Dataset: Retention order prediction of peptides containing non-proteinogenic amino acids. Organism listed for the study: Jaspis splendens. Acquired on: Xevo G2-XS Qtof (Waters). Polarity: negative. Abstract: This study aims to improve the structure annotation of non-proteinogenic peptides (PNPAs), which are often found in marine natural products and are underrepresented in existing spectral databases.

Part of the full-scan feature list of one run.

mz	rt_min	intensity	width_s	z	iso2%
814.908	0.82	8.2e2	1	-	-
191.995	0.83	4.3e3	1	-	-
385.932	0.83	8.5e2	1	-	-
510.876	0.83	6.7e2	1	-	-
306.919	0.83	1.6e3	1	-	-
442.894	0.83	1.0e3	1	-	-
238.931	0.83	2.1e3	1	-	-
102.956	0.83	1.6e3	1	-	-
228.903	0.83	1.0e3	0	-	-
104.955	0.83	7.7e2	1	-	-
271.003	0.84	2.0e3	2	-	-
124.007	0.84	7.7e3	4	-	-
181.966	0.84	4.9e3	1	1	47
271.006	0.84	2.1e3	2	-	-
355.842	0.84	1.2e3	1	-	-
154.022	0.84	1.2e3	1	-	-
266.805	0.84	1.7e3	1	-	-
154.017	0.84	1.3e3	1	-	-
268.801	0.84	2.7e3	1	-	-
94.925	0.84	1.9e3	1	-	-
357.838	0.84	1.7e3	1	-	-
270.797	0.84	1.6e3	1	-	-
531.718	0.84	7.0e2	1	-	-
415.797	0.84	6.7e2	1	-	-
195.812	0.84	7.9e3	4	-	-
92.928	0.84	2.7e3	1	-	-
160.842	0.84	1.1e3	3	-	-
359.838	0.84	7.2e2	1	-	-
197.808	0.84	9.0e3	4	-	-
199.806	0.85	4.4e3	7	-	-
201.802	0.85	1.4e3	3	-	-
154.022	0.86	6.8e2	1	-	-
138.023	0.87	1.9e3	3	-	-
241.758	0.87	1.1e3	2	-	-
182.059	0.88	7.6e3	3	1	2
232.051	0.88	2.1e3	2	1	-
274.043	0.88	7.1e2	1	-	-
138.020	0.88	8.4e2	1	-	-
234.049	0.89	9.0e2	1	-	-
379.088	0.89	8.6e2	1	-	-
160.839	0.89	6.6e2	1	-	-
124.992	0.90	7.2e3	3	1	5
141.019	0.90	7.6e2	2	-	-
273.039	0.90	5.3e3	5	-	-
377.086	0.91	2.8e3	3	1	29
245.043	0.91	7.2e2	2	1	-
183.054	0.92	1.2e3	3	1	-
160.843	0.92	9.0e2	2	-	-
201.804	0.93	1.1e3	3	-	-
152.002	0.93	8.6e2	2	-	-
185.022	0.93	1.6e3	3	-	-
162.843	0.93	6.6e2	1	-	-
162.840	0.94	8.9e2	4	-	-
201.801	0.94	6.5e2	1	-	-
241.761	0.95	7.3e2	2	-	-
185.025	0.96	1.1e3	0	-	-
185.023	1.01	8.7e2	1	-	-
273.041	1.01	1.4e3	2	-	-
195.812	1.19	1.6e3	6	-	-
199.806	1.28	8.9e2	5	-	-
197.815	1.29	6.6e2	1	-	-
197.806	1.38	1.2e3	1	1	-
197.808	1.44	1.2e3	6	-	-
195.812	1.48	1.0e3	6	-	-
195.811	1.53	7.0e2	1	-	-
197.806	1.57	9.2e2	3	-	-
195.814	1.60	1.0e3	1	-	-
197.808	1.62	1.2e3	1	-	-
195.811	1.66	9.7e2	5	-	-
197.811	1.67	7.2e2	1	-	-
197.805	1.67	6.9e2	1	-	-
197.809	1.69	1.1e3	2	-	-
145.930	1.71	7.5e2	1	-	-
197.809	1.73	1.2e3	1	-	-
195.811	1.74	1.0e3	5	-	-
197.806	1.76	8.1e2	4	-	-
199.806	1.77	7.1e2	2	-	-
197.809	1.77	1.1e3	1	-	-
197.809	1.81	1.0e3	3	-	-
195.811	1.86	9.0e2	7	-	-
197.809	1.87	8.6e2	1	-	-
197.807	1.90	9.6e2	6	-	-
267.073	1.90	1.4e3	2	1	3
267.077	1.92	8.6e2	1	-	-
199.806	1.97	6.6e2	2	-	-
195.813	2.06	7.3e2	3	-	-
197.809	2.06	1.0e3	1	-	-
195.810	2.08	7.0e2	1	-	-
91.004	2.11	8.0e2	2	-	-
195.810	2.12	8.9e2	6	-	-
197.806	2.29	9.6e2	1	-	-
197.808	2.30	1.1e3	2	-	-
195.810	2.30	7.0e2	3	-	-
199.808	2.31	7.8e2	2	-	-
195.812	2.34	8.1e2	1	-	-
197.806	2.35	6.8e2	3	-	-
158.047	2.36	2.7e3	3	-	-
336.094	2.36	2.5e3	3	-	-
416.952	2.36	8.4e2	2	-	-
326.067	2.36	1.9e3	3	-	-
290.090	2.36	9.0e3	3	1	1
328.062	2.38	7.4e2	2	-	-
158.051	2.39	1.4e3	1	-	-
190.075	2.42	8.3e2	1	-	-
195.811	2.42	7.1e2	3	-	-
290.088	2.43	1.2e3	1	-	-
291.074	2.43	1.9e3	3	-	-
359.075	2.51	9.4e2	2	1	-
369.106	2.53	3.5e3	4	1	-
197.806	2.53	8.0e2	1	-	-
191.057	2.54	2.0e3	3	1	-
191.055	2.59	8.0e2	1	-	-
197.808	2.60	9.4e2	14	-	-
197.808	2.69	9.6e2	5	-	-
197.807	2.82	9.2e2	4	-	-
195.810	2.84	8.7e2	11	-	-
197.808	2.95	1.1e3	8	-	-
197.806	2.98	7.8e2	1	-	-
195.812	2.99	1.0e3	4	-	-
195.809	3.06	7.7e2	1	-	-
197.808	3.08	9.9e2	5	-	-
195.812	3.11	8.2e2	6	-	-
195.814	3.16	9.2e2	1	-	-
199.805	3.18	7.0e2	3	-	-
195.812	3.22	9.1e2	1	-	-
195.811	3.24	8.6e2	1	-	-
197.806	3.30	9.6e2	1	-	-
197.809	3.31	1.1e3	3	-	-
195.811	3.31	9.6e2	5	-	-
195.808	3.33	7.8e2	1	-	-
195.811	3.34	8.7e2	4	-	-
197.806	3.35	8.1e2	2	-	-
199.806	3.38	6.8e2	1	-	-
195.812	3.44	1.1e3	2	-	-
195.809	3.46	6.5e2	1	-	-
197.808	3.47	1.2e3	20	-	-
195.811	3.57	9.8e2	3	-	-
197.805	3.67	7.5e2	3	-	-
197.812	3.67	9.4e2	3	-	-
195.811	3.70	1.1e3	7	-	-
197.809	3.72	1.2e3	3	-	-
197.808	3.73	1.1e3	4	-	-
197.817	3.77	7.4e2	1	-	-
197.807	3.79	1.1e3	3	-	-
195.813	3.84	1.1e3	2	-	-
195.812	3.85	9.9e2	3	-	-
197.809	3.87	1.0e3	3	-	-
195.816	3.89	8.2e2	1	-	-
199.806	3.93	6.7e2	5	-	-
197.808	3.99	1.1e3	10	-	-
199.808	4.10	6.8e2	1	-	-
199.804	4.16	6.6e2	5	-	-
197.804	4.16	6.5e2	2	-	-
211.097	4.21	1.3e3	5	1	-
195.814	4.22	9.8e2	1	-	-
211.099	4.24	1.1e3	1	1	-
195.810	4.27	1.1e3	7	-	-
197.808	4.28	1.4e3	13	-	-
199.806	4.31	6.6e2	2	-	-
195.811	4.34	9.1e2	1	-	-
195.812	4.39	1.2e3	6	-	-
195.808	4.39	7.3e2	2	-	-
195.807	4.43	8.6e2	1	-	-
197.808	4.45	1.3e3	3	-	-
195.812	4.48	9.8e2	1	-	-
199.809	4.52	6.6e2	1	-	-
199.805	4.53	6.6e2	2	-	-
195.812	4.56	1.2e3	7	-	-
199.805	4.62	8.5e2	5	-	-
195.810	4.66	1.2e3	1	1	-
195.814	4.68	1.1e3	1	-	-
195.811	4.71	1.1e3	4	-	-
197.808	4.73	1.6e3	8	-	-
199.804	4.73	6.6e2	1	-	-
197.805	4.80	9.8e2	2	-	-
199.808	4.84	8.9e2	2	-	-
227.090	4.86	6.5e2	2	-	-
197.808	4.87	1.4e3	12	-	-
227.095	4.88	7.2e2	0	-	-
195.811	4.89	1.2e3	5	-	-
199.805	4.94	6.7e2	2	-	-
167.107	4.95	7.2e2	2	1	-
211.098	4.97	3.0e3	3	-	-
199.806	5.02	6.7e2	3	-	-
197.806	5.04	1.2e3	1	-	-
211.098	5.06	1.5e3	4	-	-
195.817	5.07	8.7e2	2	-	-
195.811	5.12	1.1e3	3	-	-
199.804	5.15	7.1e2	5	-	-
195.814	5.16	9.0e2	2	-	-
197.809	5.18	1.5e3	3	-	-
195.811	5.28	1.2e3	11	-	-
197.805	5.32	1.0e3	1	-	-
195.813	5.38	1.1e3	1	-	-
195.809	5.39	8.4e2	2	-	-
151.113	5.42	9.9e2	3	-	-
239.094	5.43	2.9e3	4	-	-
195.105	5.44	6.9e2	2	1	-
197.809	5.47	1.6e3	7	-	-
199.809	5.47	6.5e2	1	-	-
